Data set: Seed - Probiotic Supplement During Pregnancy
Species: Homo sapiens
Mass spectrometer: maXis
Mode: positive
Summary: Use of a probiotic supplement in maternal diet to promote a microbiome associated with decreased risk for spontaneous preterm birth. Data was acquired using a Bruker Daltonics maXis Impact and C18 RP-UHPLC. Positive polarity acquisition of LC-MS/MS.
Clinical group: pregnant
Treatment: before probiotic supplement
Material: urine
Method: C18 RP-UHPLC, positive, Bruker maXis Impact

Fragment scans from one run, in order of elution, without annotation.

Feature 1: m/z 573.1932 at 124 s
mz,intensity
256.117,12
265.095,5
287.104,10
291.072,4
309.033,4
309.082,100
310.087,14
337.106,13
339.112,4
343.060,4

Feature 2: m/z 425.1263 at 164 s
mz,intensity
108.046,6
150.078,100
151.079,8
177.055,13
240.118,5
247.131,12
295.117,20

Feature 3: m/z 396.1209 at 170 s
mz,intensity
167.109,15
219.099,13
243.088,100
244.081,11
279.086,50
295.052,21
299.042,25
313.060,14
317.053,24
331.072,16
332.081,10
335.066,27
341.061,15
349.083,27
355.074,25
356.120,62
359.064,20
359.135,10
360.071,11
373.080,17
377.147,41
378.144,20
391.099,16
393.210,10

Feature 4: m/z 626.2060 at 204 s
mz,intensity
274.143,4
394.973,2
476.991,3
478.995,5
540.012,4
541.010,13
559.017,3
622.029,6
623.032,100
624.035,29

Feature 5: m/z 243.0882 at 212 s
mz,intensity
118.064,4
130.066,6
145.077,23
157.071,5
170.071,19
172.087,100
173.091,14
198.066,53
200.081,14
216.079,17
217.082,4
243.087,43

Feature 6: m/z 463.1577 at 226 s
mz,intensity
151.075,6
152.080,2
163.000,3
181.010,2
199.022,12
287.125,100
288.130,19
289.136,2
321.107,2
463.157,68

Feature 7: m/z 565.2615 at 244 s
mz,intensity
199.022,12
371.222,3
387.234,3
389.231,100
390.237,17
407.243,5
433.160,3
565.261,78

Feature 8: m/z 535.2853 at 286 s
mz,intensity
199.020,7
217.029,2
357.206,2
357.242,7
359.256,100
360.259,23
361.233,6
361.265,6
377.267,5
401.265,2
533.273,8
535.283,15

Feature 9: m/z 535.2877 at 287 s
mz,intensity
80.951,5
121.101,6
199.021,5
217.034,8
343.226,5
357.253,5
359.256,100
360.258,24
361.236,17
533.272,8
535.285,81

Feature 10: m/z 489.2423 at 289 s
mz,intensity
157.010,6
163.002,17
173.134,4
181.011,8
191.141,3
199.022,100
200.025,10
217.033,17
313.214,48
314.222,12
331.225,18
332.227,6
489.247,39

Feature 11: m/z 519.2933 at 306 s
mz,intensity
95.085,3
109.103,2
121.103,2
149.134,9
155.032,3
157.010,2
161.133,4
163.001,19
163.150,3
175.149,7
181.011,8
189.168,7
199.022,100
200.025,7
203.177,4
217.032,29
285.262,6
343.258,3
385.267,2
471.254,2
517.251,4
519.292,51

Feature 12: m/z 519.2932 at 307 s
mz,intensity
163.003,16
175.152,5
181.010,11
189.161,6
199.022,100
200.023,8
217.036,22
344.269,5
519.292,74

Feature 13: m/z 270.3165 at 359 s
mz,intensity
185.206,4
186.222,57
187.225,16
270.315,100

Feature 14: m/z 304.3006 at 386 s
mz,intensity
91.055,100
92.058,8
212.237,89
213.240,19
304.299,80

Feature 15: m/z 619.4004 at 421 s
mz,intensity
204.976,3
245.937,3
269.939,5
289.942,8
290.928,3
291.941,4
329.961,4
331.953,12
333.949,4
351.958,7
352.946,3
353.956,5
371.971,3
373.969,3
393.973,24
395.964,4
411.981,3
413.978,11
415.973,13
455.988,21
457.986,5
475.993,22
477.988,38
494.010,4
540.006,100
541.007,10
558.018,37
602.021,4

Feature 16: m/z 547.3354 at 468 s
mz,intensity
263.047,7
319.110,32
320.120,5
375.173,100
376.177,18
431.232,31
432.237,8
487.298,17
488.304,4
509.282,29
510.282,6

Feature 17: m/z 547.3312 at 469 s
mz,intensity
263.047,8
319.110,28
375.173,100
376.176,21
377.180,5
431.236,28
432.239,7
487.300,8
488.298,4
509.277,27
510.283,5

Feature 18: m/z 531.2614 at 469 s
mz,intensity
375.170,15
431.236,7
528.668,6
529.004,7
529.344,4
531.260,100

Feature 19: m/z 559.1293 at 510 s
mz,intensity
184.891,5
559.131,100

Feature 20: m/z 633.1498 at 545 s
mz,intensity
184.887,1
223.067,1
224.067,1
225.063,1
299.074,1
355.074,2
356.073,1
357.068,3
360.030,1
361.026,1
633.150,100

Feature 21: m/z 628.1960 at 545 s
mz,intensity
73.049,14
80.950,6
147.064,5
223.065,54
224.067,10
225.049,10
239.097,6
267.000,19
281.051,14
282.051,9
283.050,19
285.014,35
286.012,19
287.011,8
297.083,9
299.063,29
300.060,8
301.060,8
341.022,20
342.009,6
355.070,100
356.071,45
357.067,18
359.030,20
360.027,6
371.100,24
543.010,5

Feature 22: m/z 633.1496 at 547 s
mz,intensity
311.297,4
633.149,100

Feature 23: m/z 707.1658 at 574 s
mz,intensity
80.949,4
707.169,100

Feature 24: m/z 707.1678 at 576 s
mz,intensity
223.063,1
225.057,1
268.999,1
281.052,1
285.013,1
286.010,1
299.076,1
341.019,1
355.071,2
356.068,1
357.066,2
358.074,1
359.034,1
373.098,1
707.168,100

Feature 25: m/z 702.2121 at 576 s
mz,intensity
73.047,10
184.891,8
223.063,53
224.061,11
225.044,9
267.002,16
281.052,19
282.051,11
285.011,30
297.082,13
299.062,31
300.062,14
301.057,8
341.017,39
342.774,7
343.018,7
355.070,100
356.072,43
357.076,19
359.025,43
360.026,13
371.102,31
372.094,7
429.082,14
430.087,13
644.011,15

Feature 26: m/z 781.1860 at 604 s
mz,intensity
167.058,1
223.066,2
224.066,2
225.063,2
239.098,1
267.998,2
281.049,1
285.010,3
286.009,1
298.084,1
299.065,4
301.058,2
341.012,1
342.017,1
355.072,7
356.069,5
357.068,6
358.068,1
359.029,2
361.025,1
362.025,1
371.097,1
372.104,2
373.097,3
374.100,2
429.088,1
431.083,1
781.188,100

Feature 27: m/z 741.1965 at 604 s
mz,intensity
147.067,30
149.046,43
167.055,29
207.033,10
221.085,26
225.044,18
239.096,20
281.052,63
282.054,24
283.047,11
285.015,8
299.062,100
300.061,21
301.061,21
341.019,29
342.022,13
344.977,16
355.072,36
356.075,11
359.028,48
360.030,16
361.027,13
415.041,38
416.037,11
417.037,10
429.089,11
430.089,13
503.104,11

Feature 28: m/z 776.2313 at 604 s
mz,intensity
149.044,8
167.055,6
223.064,31
224.063,10
225.043,8
266.999,10
281.050,20
285.010,16
286.013,6
297.082,12
299.062,38
300.060,8
301.062,6
341.020,13
342.018,7
355.069,100
356.071,29
357.069,19
359.028,32
360.030,10
361.027,6
371.102,37
372.100,9
373.094,6
429.089,16
430.088,6
431.087,7
445.122,8

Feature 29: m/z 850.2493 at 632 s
mz,intensity
73.047,4
223.063,21
224.064,4
267.003,7
281.053,16
285.013,14
297.081,6
299.063,28
300.066,5
301.059,4
341.017,16
342.018,6
355.071,100
356.071,31
357.068,20
358.069,5
359.027,24
360.031,8
361.027,5
371.102,39
372.103,13
373.100,11
415.035,6
429.087,25
430.091,10
431.086,6
445.117,14
446.123,5

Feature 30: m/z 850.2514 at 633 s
mz,intensity
73.048,5
149.046,9
223.064,20
225.045,7
267.000,7
281.051,15
282.052,7
285.010,19
297.083,8
299.063,29
300.065,7
301.059,4
341.020,17
342.018,7
355.070,100
356.071,28
357.069,24
358.072,5
359.028,28
360.030,7
361.027,6
371.101,33
372.101,10
373.094,5
429.088,18
430.088,5
431.085,6
445.117,9

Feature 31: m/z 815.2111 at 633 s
mz,intensity
73.048,13
147.068,8
149.044,10
207.034,8
221.082,32
225.044,13
226.042,6
239.094,28
266.998,21
281.051,34
282.052,10
283.054,7
285.010,28
299.065,54
300.058,20
301.063,7
341.014,7
344.980,14
355.071,100
356.069,34
357.070,15
359.030,11
360.028,11
400.988,7
415.043,12
416.034,6
418.999,11
429.089,17

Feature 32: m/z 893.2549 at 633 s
mz,intensity
149.045,10
221.089,6
223.064,25
225.044,8
239.094,11
281.049,15
285.009,14
297.084,8
299.063,33
300.064,11
341.019,15
355.070,100
356.069,53
357.067,18
358.067,7
359.027,31
360.028,13
371.103,23
372.106,13
373.097,7
415.035,14
416.035,8
417.030,6
429.088,33
430.087,10
431.086,11
445.119,9
503.105,7

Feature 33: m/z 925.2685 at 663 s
mz,intensity
149.046,4
223.064,15
267.000,6
281.051,12
282.054,5
285.012,10
297.084,7
299.062,22
300.063,8
341.017,12
342.017,6
355.069,100
356.070,30
357.068,16
359.028,25
360.030,10
361.027,4
371.101,47
372.102,14
373.097,9
415.037,7
429.090,34
430.089,20
431.088,8
432.088,4
445.120,12
446.122,7
447.117,5

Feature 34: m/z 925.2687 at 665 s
mz,intensity
73.049,7
221.084,10
223.064,20
225.045,10
266.997,9
281.053,19
282.053,7
285.008,16
297.083,8
299.061,23
300.059,7
301.064,9
341.013,14
342.017,8
355.070,100
356.072,37
357.069,21
358.065,9
359.030,37
360.025,9
371.101,52
372.103,20
373.098,14
429.089,36
430.086,15
431.090,11
432.089,10
445.116,11

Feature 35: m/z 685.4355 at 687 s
mz,intensity
685.435,100

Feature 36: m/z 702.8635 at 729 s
mz,intensity
90.976,5
158.964,21
226.952,100
227.953,4
291.910,2
294.939,7
362.927,17
430.917,7
